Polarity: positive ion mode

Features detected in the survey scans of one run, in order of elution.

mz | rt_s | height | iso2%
159.076 | 453 | 2.9e4 | -
377.186 | 453 | 2.2e4 | -
325.139 | 453 | 1.5e4 | -
753.356 | 453 | 1.2e4 | -
529.255 | 453 | 1.0e4 | -
625.391 | 453 | 1.0e4 | -
378.184 | 453 | 9.9e3 | -
360.211 | 453 | 8.8e3 | -
714.951 | 453 | 6.3e3 | -
490.218 | 453 | 4.7e3 | -
735.672 | 454 | 1.9e4 | -
753.363 | 454 | 1.1e4 | -
585.315 | 454 | 5.5e3 | -
804.400 | 454 | 1.4e4 | -
703.448 | 454 | 7.4e3 | -
721.550 | 454 | 5.4e3 | -
510.452 | 454 | 1.6e4 | -
757.375 | 454 | 7.1e3 | -
777.380 | 454 | 6.2e3 | 42
787.409 | 454 | 3.8e3 | -
471.332 | 455 | 4.1e3 | -
118.064 | 455 | 3.1e4 | -
128.062 | 455 | 1.5e4 | -
203.179 | 455 | 1.5e4 | -
249.185 | 455 | 1.2e4 | -
171.116 | 455 | 1.2e4 | -
185.131 | 455 | 1.1e4 | -
209.153 | 455 | 9.6e3 | -
289.247 | 455 | 9.3e3 | -
91.054 | 455 | 8.7e3 | -
836.615 | 455 | 8.1e3 | -
105.069 | 455 | 7.7e3 | -
411.179 | 455 | 7.7e3 | -
506.493 | 455 | 7.6e3 | -
633.518 | 455 | 7.4e3 | -
575.498 | 455 | 7.4e3 | -
712.453 | 455 | 6.9e3 | -
717.895 | 455 | 6.9e3 | -
193.121 | 455 | 6.6e3 | -
167.106 | 455 | 6.6e3 | -
149.094 | 455 | 6.5e3 | -
133.100 | 455 | 6.4e3 | -
129.069 | 455 | 6.4e3 | -
137.132 | 455 | 6.3e3 | -
151.148 | 455 | 6.3e3 | -
213.163 | 455 | 5.5e3 | -
157.101 | 455 | 5.5e3 | -
358.166 | 455 | 5.4e3 | -
173.132 | 455 | 5.4e3 | -
231.176 | 455 | 5.0e3 | -
713.445 | 455 | 4.9e3 | -
187.147 | 455 | 4.8e3 | -
227.180 | 455 | 4.3e3 | -
241.194 | 455 | 4.3e3 | -
307.666 | 455 | 3.8e3 | -
327.216 | 455 | 3.4e4 | -
207.137 | 455 | 3.0e4 | -
359.166 | 455 | 2.6e4 | -
603.535 | 455 | 2.0e4 | -
687.389 | 455 | 1.8e4 | 42
217.158 | 455 | 1.6e4 | -
627.533 | 455 | 1.6e4 | -
245.224 | 455 | 1.6e4 | -
115.053 | 455 | 1.4e4 | -
223.170 | 455 | 1.3e4 | -
131.085 | 455 | 1.2e4 | -
744.558 | 455 | 1.1e4 | -
177.163 | 455 | 1.1e4 | -
796.593 | 455 | 9.5e3 | -
135.116 | 455 | 9.2e3 | -
189.125 | 455 | 8.7e3 | -
346.272 | 455 | 8.2e3 | -
191.179 | 455 | 8.2e3 | -
175.147 | 455 | 8.2e3 | -
739.396 | 455 | 7.7e3 | -
121.100 | 455 | 7.5e3 | -
343.788 | 455 | 7.5e3 | -
117.069 | 455 | 7.2e3 | -
609.487 | 455 | 7.1e3 | -
145.100 | 455 | 7.1e3 | -
437.191 | 455 | 7.1e3 | -
119.086 | 455 | 6.7e3 | -
437.300 | 455 | 6.4e3 | -
790.558 | 455 | 6.4e3 | -
243.210 | 455 | 6.3e3 | -
163.148 | 455 | 6.2e3 | -
629.546 | 455 | 6.1e3 | -
378.298 | 455 | 5.7e3 | -
263.198 | 455 | 5.4e3 | -
546.358 | 455 | 5.2e3 | -
205.193 | 455 | 5.2e3 | -
599.498 | 455 | 5.1e3 | -
625.518 | 455 | 5.0e3 | -
536.472 | 455 | 4.9e3 | -
522.351 | 455 | 4.7e3 | -
143.086 | 455 | 4.3e3 | -
181.123 | 455 | 4.2e3 | -
410.472 | 455 | 4.2e3 | -
168.081 | 455 | 3.9e3 | -
782.851 | 456 | 3.2e4 | -
184.073 | 456 | 1.6e4 | -
766.570 | 456 | 1.5e4 | -
577.519 | 456 | 1.4e4 | -
605.548 | 456 | 1.4e4 | -
802.537 | 456 | 1.0e4 | -
675.432 | 456 | 9.7e3 | -
757.542 | 456 | 9.4e3 | -
601.517 | 456 | 7.0e3 | -
755.370 | 456 | 6.7e3 | -
770.592 | 456 | 6.6e3 | -
816.579 | 456 | 4.7e3 | -
718.544 | 456 | 4.6e3 | -
218.157 | 456 | 4.4e3 | -
805.557 | 456 | 4.2e3 | -
850.551 | 456 | 2.7e4 | -
502.326 | 456 | 1.8e4 | -
669.416 | 456 | 1.8e4 | -
734.566 | 456 | 1.7e4 | -
812.607 | 456 | 1.4e4 | -
417.197 | 456 | 7.6e3 | -
271.282 | 456 | 6.6e3 | -
774.609 | 456 | 6.0e3 | -
725.830 | 456 | 5.2e3 | -
459.287 | 456 | 5.1e3 | -
438.301 | 456 | 4.9e3 | -
181.119 | 456 | 4.4e3 | -
732.553 | 456 | 2.9e4 | -
746.595 | 456 | 2.3e4 | 14
703.846 | 456 | 5.6e3 | -
793.552 | 456 | 4.8e3 | -
760.867 | 457 | 1.7e4 | -
772.612 | 457 | 9.5e3 | -
813.682 | 457 | 7.1e3 | -
814.635 | 457 | 4.7e3 | -
745.594 | 457 | 4.3e3 | -
282.281 | 457 | 3.4e4 | -
425.287 | 457 | 1.2e4 | -
237.222 | 457 | 5.9e3 | -
544.377 | 458 | 5.9e3 | -
510.352 | 458 | 5.1e3 | -
407.317 | 458 | 4.4e3 | -
149.082 | 459 | 3.9e3 | -
353.232 | 459 | 6.7e3 | -
295.241 | 459 | 6.0e3 | -
751.408 | 459 | 4.3e3 | -
385.180 | 459 | 9.6e3 | -
331.593 | 459 | 9.2e3 | -
247.167 | 459 | 7.3e3 | -
314.257 | 459 | 6.6e3 | -
217.104 | 459 | 6.3e3 | -
628.430 | 459 | 6.3e3 | -
174.128 | 459 | 5.0e3 | -
249.185 | 459 | 4.4e3 | -
506.359 | 460 | 1.8e4 | -
650.414 | 460 | 4.5e3 | -
574.380 | 460 | 4.5e3 | -
528.336 | 460 | 4.2e3 | -
483.402 | 460 | 4.0e3 | -
744.568 | 461 | 8.3e3 | -
437.195 | 461 | 8.3e3 | -
259.242 | 461 | 6.6e3 | -
816.581 | 461 | 5.0e3 | -
834.594 | 461 | 1.8e4 | -
413.267 | 461 | 1.6e4 | -
546.486 | 461 | 1.5e4 | -
282.277 | 461 | 1.1e4 | -
161.131 | 461 | 8.4e3 | -
498.452 | 461 | 8.1e3 | -
189.164 | 461 | 8.0e3 | -
740.554 | 461 | 7.2e3 | -
752.530 | 461 | 6.6e3 | -
601.517 | 461 | 4.5e3 | -
729.521 | 461 | 4.3e3 | -
689.401 | 461 | 3.9e3 | -
414.269 | 461 | 3.9e3 | -
438.296 | 461 | 3.9e3 | -
325.210 | 461 | 2.5e4 | -
794.594 | 461 | 2.4e4 | 50
319.195 | 461 | 2.3e4 | -
804.550 | 461 | 2.1e4 | -
583.323 | 461 | 2.1e4 | -
725.830 | 461 | 1.9e4 | -
361.236 | 461 | 1.6e4 | -
723.493 | 461 | 1.6e4 | -
465.236 | 461 | 1.3e4 | -
565.314 | 461 | 1.3e4 | -
876.568 | 461 | 1.2e4 | -
835.659 | 461 | 1.0e4 | -
836.608 | 461 | 1.0e4 | -
175.147 | 461 | 9.6e3 | -
301.075 | 461 | 9.1e3 | -
783.073 | 461 | 7.8e3 | -
793.556 | 461 | 7.5e3 | -
147.116 | 461 | 6.9e3 | -
149.132 | 461 | 6.6e3 | -
193.157 | 461 | 6.6e3 | -
163.147 | 461 | 6.4e3 | -
360.222 | 461 | 6.4e3 | -
536.372 | 461 | 5.8e3 | -
207.173 | 461 | 5.7e3 | -
